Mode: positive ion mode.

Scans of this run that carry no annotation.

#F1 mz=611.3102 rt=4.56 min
611.3058; 100
609.3962; 12
609.3619; 24
609.3187; 47
609.2489; 13
608.3132; 15
597.3359; 12
539.2427; 14
335.2238; 11
251.1213; 14

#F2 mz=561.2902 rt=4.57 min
559.3115; 100
543.2830; 78
401.2171; 47
387.1970; 48
373.1862; 53
227.1247; 67
221.1394; 35
213.1121; 45
177.1141; 48
101.0617; 33

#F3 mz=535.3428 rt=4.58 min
533.3093; 100
515.3016; 14
359.1418; 12
347.1897; 14
335.1826; 12
331.1681; 14
293.1666; 12
249.1439; 14
183.0939; 12
91.0514; 12

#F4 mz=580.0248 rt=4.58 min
578.3233; 45
577.3342; 100
577.2872; 18
521.3069; 14
423.2046; 15
372.1568; 19
361.2037; 15
265.1535; 14
173.1164; 14
173.0933; 15

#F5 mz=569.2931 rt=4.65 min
569.2937; 100
567.3499; 9
567.3130; 15
567.2761; 6
566.3707; 12
566.0026; 6
551.2895; 4
415.2401; 5
409.2187; 6
381.1874; 7

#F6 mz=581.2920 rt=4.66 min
581.2929; 90
579.3496; 100
579.2784; 21
578.3768; 15
578.3315; 23
463.2726; 11
462.2511; 12
393.2208; 11
267.1622; 10
209.0818; 17

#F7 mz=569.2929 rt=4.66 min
569.2906; 100
567.3568; 23
567.3218; 38
567.2802; 14
566.3745; 19
566.3336; 14
382.2015; 10
381.1856; 10
183.1390; 11
125.0968; 10

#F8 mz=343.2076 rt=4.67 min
343.2099; 100
341.3152; 14
341.2562; 18
325.2705; 8
323.2998; 13
309.2025; 11
247.0865; 7
240.2307; 16
230.1074; 8
125.1141; 7

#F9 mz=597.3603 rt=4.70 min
597.3580; 100
595.3397; 100
595.2723; 26
594.3781; 15
594.3241; 26
423.1928; 25
409.2361; 20
335.1815; 21
312.2138; 17
133.0837; 21

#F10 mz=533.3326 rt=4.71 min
531.3596; 34
531.2881; 36
515.3234; 100
497.3082; 40
387.2374; 34
374.2258; 36
373.2213; 64
359.2442; 23
245.1389; 29
227.1281; 32

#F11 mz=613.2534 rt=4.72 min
613.2482; 100
611.3797; 33
611.3392; 61
610.2947; 19
457.1685; 18
425.1426; 18
245.0652; 16
227.1277; 28
147.1156; 16
133.0855; 37

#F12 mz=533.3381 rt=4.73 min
531.3694; 58
531.2939; 100
517.2766; 30
515.3250; 42
387.2422; 51
373.2255; 41
369.2286; 28
217.1030; 22
133.0871; 26
125.0580; 27

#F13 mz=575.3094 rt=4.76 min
575.3168; 100
573.3063; 41
557.2917; 42
539.2834; 34
415.2330; 37
387.2305; 46
387.2050; 53
227.1268; 77
213.1090; 40
133.0867; 34

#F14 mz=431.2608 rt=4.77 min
431.2575; 100
415.2036; 7
385.2588; 6
285.1227; 7
262.1339; 6
214.0891; 7
197.1193; 9
133.0650; 23
107.0820; 6
80.0565; 9

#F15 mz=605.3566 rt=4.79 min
603.3864; 57
603.3351; 100
602.3622; 47
587.3331; 40
369.2267; 47
283.1718; 48
171.1051; 58
170.1221; 59
133.0866; 63
125.0972; 42

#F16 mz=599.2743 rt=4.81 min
599.2734; 100
597.3354; 38
597.2931; 45
596.3433; 18
583.3455; 21
439.1569; 19
413.2135; 17
411.1691; 39
227.1276; 19
153.0964; 16

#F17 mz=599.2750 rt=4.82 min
599.2794; 100
597.3541; 42
597.2939; 29
597.2389; 25
596.3798; 28
596.3160; 27
413.2083; 28
245.1441; 25
209.0505; 21
89.0579; 25

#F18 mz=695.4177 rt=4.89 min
695.4163; 100
693.4250; 11
693.3639; 16
692.4081; 26
692.0760; 12
488.5786; 11
466.2296; 11
431.2375; 11
173.1165; 15
115.0726; 11

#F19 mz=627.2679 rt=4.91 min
627.2657; 100
625.3605; 14
625.3192; 21
624.0349; 42
439.1691; 25
245.0704; 15
227.1293; 22
227.0617; 15
213.1106; 13
213.0466; 18

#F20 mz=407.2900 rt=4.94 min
407.2841; 100
405.2659; 14
405.2304; 14
389.2729; 10
291.1100; 11
249.1803; 7
189.0737; 7
121.1031; 9
121.0314; 8
98.9836; 8

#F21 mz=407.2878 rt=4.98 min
407.2911; 100
405.2798; 13
405.1977; 6
373.2433; 7
367.1661; 7
310.6946; 7
288.1425; 7
235.1314; 7
219.0964; 8
124.0820; 6

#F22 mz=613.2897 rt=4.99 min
613.2900; 100
611.3095; 48
610.3557; 10
610.2888; 11
453.1823; 29
425.1843; 30
301.1028; 14
263.0755; 15
227.1295; 16
227.0596; 20

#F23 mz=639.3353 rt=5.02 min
639.3325; 100
637.4009; 25
637.3172; 37
636.4322; 37
451.2209; 18
437.2141; 26
293.1618; 16
189.1142; 15
177.1131; 16
133.0866; 17

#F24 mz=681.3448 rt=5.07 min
681.3475; 100
679.4555; 27
679.3729; 14
678.3911; 11
647.2999; 10
641.2776; 11
493.2697; 8
493.2410; 13
492.2448; 9
89.0604; 14

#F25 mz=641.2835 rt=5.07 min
641.2823; 100
639.3265; 23
607.3270; 14
454.1814; 15
453.1808; 67
263.0850; 13
245.0691; 26
227.1269; 52
227.0618; 26
89.0607; 13

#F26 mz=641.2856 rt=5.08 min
641.2839; 100
639.3340; 14
638.3728; 9
471.1872; 15
454.1853; 17
453.1781; 47
301.0959; 10
245.0690; 35
227.1290; 32
227.0581; 28

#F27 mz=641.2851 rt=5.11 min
641.2859; 100
639.3618; 22
639.3158; 32
638.3364; 26
611.3286; 14
453.1791; 19
407.2350; 13
227.1250; 22
227.0611; 16
133.0872; 22

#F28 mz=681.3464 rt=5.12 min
681.3452; 100
679.4609; 42
679.3277; 15
678.3159; 6
494.2395; 6
493.2343; 6
211.0979; 6
188.1046; 7
133.0853; 7
123.0810; 5

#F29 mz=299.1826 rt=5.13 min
299.1828; 100
297.2922; 17
295.0959; 4
280.2602; 9
279.2341; 10
255.1163; 6
187.1311; 4
183.0989; 8
162.9846; 4
95.0512; 5

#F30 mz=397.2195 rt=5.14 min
397.2210; 100
395.2071; 9
343.1797; 9
342.2494; 9
267.1342; 11
189.1014; 11
172.1293; 11
133.1034; 7
101.0633; 10
95.0815; 7

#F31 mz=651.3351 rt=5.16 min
651.3387; 100
649.4234; 12
649.3661; 23
649.3182; 18
648.3293; 14
631.3583; 13
491.2371; 11
335.2213; 15
133.0864; 15
102.0609; 12

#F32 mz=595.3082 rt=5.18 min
593.3315; 100
411.2416; 20
407.2056; 29
351.1713; 21
259.1714; 21
249.1425; 23
227.1344; 27
171.0969; 18
149.0971; 26
145.1091; 18

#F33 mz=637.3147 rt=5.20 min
637.3150; 100
635.4330; 36
635.3769; 30
635.3435; 25
635.3034; 25
634.3517; 13
617.3693; 10
227.0559; 11
177.1115; 13
99.0795; 13

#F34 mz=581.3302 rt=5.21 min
581.3335; 100
579.3223; 57
579.2620; 20
578.3503; 30
578.3069; 13
398.2840; 16
272.2659; 12
266.1473; 11
133.0838; 33
123.0775; 11

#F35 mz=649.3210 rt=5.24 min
649.3170; 100
647.7357; 9
647.4122; 16
647.3295; 11
437.2097; 9
337.1039; 10
249.1092; 10
235.0905; 15
133.0854; 18
89.0580; 9

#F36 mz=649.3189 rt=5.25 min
649.3221; 100
647.3802; 10
647.3333; 8
646.4178; 6
646.3721; 7
337.2350; 5
253.1559; 5
239.1348; 6
133.0839; 6
89.0608; 8

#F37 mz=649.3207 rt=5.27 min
649.3195; 100
647.3951; 21
647.3312; 19
646.4008; 19
416.7667; 9
391.2458; 10
389.2067; 9
377.2309; 12
211.1420; 10
89.0609; 15

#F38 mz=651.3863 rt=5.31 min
651.3862; 100
649.4411; 26
649.3215; 18
637.3801; 9
463.2833; 13
335.2221; 18
333.2005; 10
255.1058; 11
227.1312; 11
121.0979; 9

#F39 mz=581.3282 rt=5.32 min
581.3311; 100
579.3806; 11
579.3342; 22
578.3381; 11
561.3496; 7
421.2161; 8
409.2206; 6
277.1761; 6
133.0845; 7
109.0750; 5

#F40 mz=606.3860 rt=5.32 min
604.3903; 49
604.3582; 38
603.3808; 89
427.3599; 61
426.3248; 78
425.3431; 55
415.2332; 66
227.1328; 38
154.0869; 100
133.0857; 41

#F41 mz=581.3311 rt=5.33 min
581.3290; 100
579.3433; 22
555.3195; 6
409.2234; 10
319.1731; 5
215.1275; 5
180.1102; 6
177.1150; 6
136.0849; 7
133.0905; 7

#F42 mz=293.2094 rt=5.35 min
293.2087; 100
291.1968; 11
281.1501; 5
277.2337; 7
257.0675; 6
225.0784; 10
216.1434; 5
130.0662; 6
125.0979; 6
95.0911; 5

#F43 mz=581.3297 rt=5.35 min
581.3278; 100
579.3471; 19
578.3401; 5
473.3045; 6
421.2243; 8
409.2148; 6
237.1215; 4
227.1231; 9
133.0889; 5
101.0606; 5

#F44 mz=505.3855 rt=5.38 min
505.3874; 99
503.8661; 6
503.3481; 18
503.3074; 20
351.3213; 23
350.3170; 100
247.1964; 5
225.0976; 34
197.0915; 5
166.0947; 8

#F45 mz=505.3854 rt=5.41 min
505.3865; 100
503.3646; 10
503.3316; 11
503.2982; 8
351.3186; 30
350.3169; 93
225.0972; 52
199.1364; 7
167.0996; 5
121.0639; 5

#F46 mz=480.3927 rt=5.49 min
480.3931; 100
478.4142; 33
461.3126; 9
405.1620; 13
387.1599; 11
351.3222; 15
350.3175; 71
307.3081; 9
281.2936; 21
200.1022; 10

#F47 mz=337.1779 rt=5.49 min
337.1803; 100
317.6597; 10
227.0562; 8
195.1496; 10
195.1042; 10
185.1323; 10
181.1590; 8
155.1073; 9
95.0498; 8
87.0332; 8

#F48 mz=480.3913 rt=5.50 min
480.3958; 100
478.4094; 30
410.1653; 8
351.3230; 37
350.3152; 80
337.2692; 9
281.2937; 20
240.2678; 9
200.1040; 24
199.1655; 16

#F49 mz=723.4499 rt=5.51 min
723.4482; 100
721.4117; 12
721.3695; 16
703.4370; 6
549.3295; 9
234.0930; 7
227.1281; 9
223.1367; 7
185.1180; 8
89.0596; 7

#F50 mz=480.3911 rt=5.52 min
480.3909; 100
478.4046; 18
478.2863; 5
463.2999; 5
443.2840; 4
351.3249; 8
350.3173; 34
281.2939; 5
200.1050; 16
199.1678; 10

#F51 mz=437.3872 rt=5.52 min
437.3871; 100
435.3683; 65
435.3168; 39
435.2680; 14
435.2285; 17
200.1400; 10
199.1708; 11
158.1012; 9
157.0964; 44
139.0880; 9

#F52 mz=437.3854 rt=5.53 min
437.3869; 100
435.3710; 27
435.3215; 23
435.2708; 10
419.3136; 3
200.1402; 3
158.0997; 3
157.0961; 23
139.0796; 4
135.0856; 3

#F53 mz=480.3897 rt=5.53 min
480.3901; 100
478.4105; 11
478.3686; 8
351.3199; 14
350.3164; 70
337.2623; 6
281.2950; 22
281.1357; 7
233.1816; 6
200.1022; 13

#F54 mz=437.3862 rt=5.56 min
437.3855; 100
435.3705; 15
435.3174; 14
435.2676; 4
435.2537; 3
421.3066; 2
157.0964; 18
155.0812; 2
139.0848; 2
89.0571; 3

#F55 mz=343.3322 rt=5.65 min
343.3335; 100
326.3078; 14
283.2839; 18
282.2806; 93

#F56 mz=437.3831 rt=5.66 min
437.3852; 100
435.3676; 4
435.2827; 3
326.3286; 4
325.3197; 9
267.2046; 1
167.1040; 1
158.1030; 1
157.0964; 18
139.0829; 1

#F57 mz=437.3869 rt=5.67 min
437.3850; 100
435.3660; 6
435.3155; 3
350.3187; 2
326.3236; 2
325.3244; 7
158.0950; 3
157.0979; 16
139.0882; 2
113.0702; 3

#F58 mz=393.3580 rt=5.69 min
393.3602; 100
391.3296; 10
391.2638; 9
286.0345; 8
282.2992; 9
245.0735; 12
226.1818; 8
159.0994; 10
131.0812; 14
113.0683; 13

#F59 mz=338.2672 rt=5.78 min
338.2659; 100
318.1982; 7
317.1890; 11
293.1729; 6
253.1419; 5
226.0975; 7
196.0866; 5
146.1000; 6
133.0390; 8
123.0811; 7

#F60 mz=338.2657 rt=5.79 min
338.2627; 100
278.1690; 9
268.1267; 10
265.1472; 8
252.1465; 8
233.0702; 10
221.1516; 13
115.0926; 11
99.0787; 10
81.0686; 9
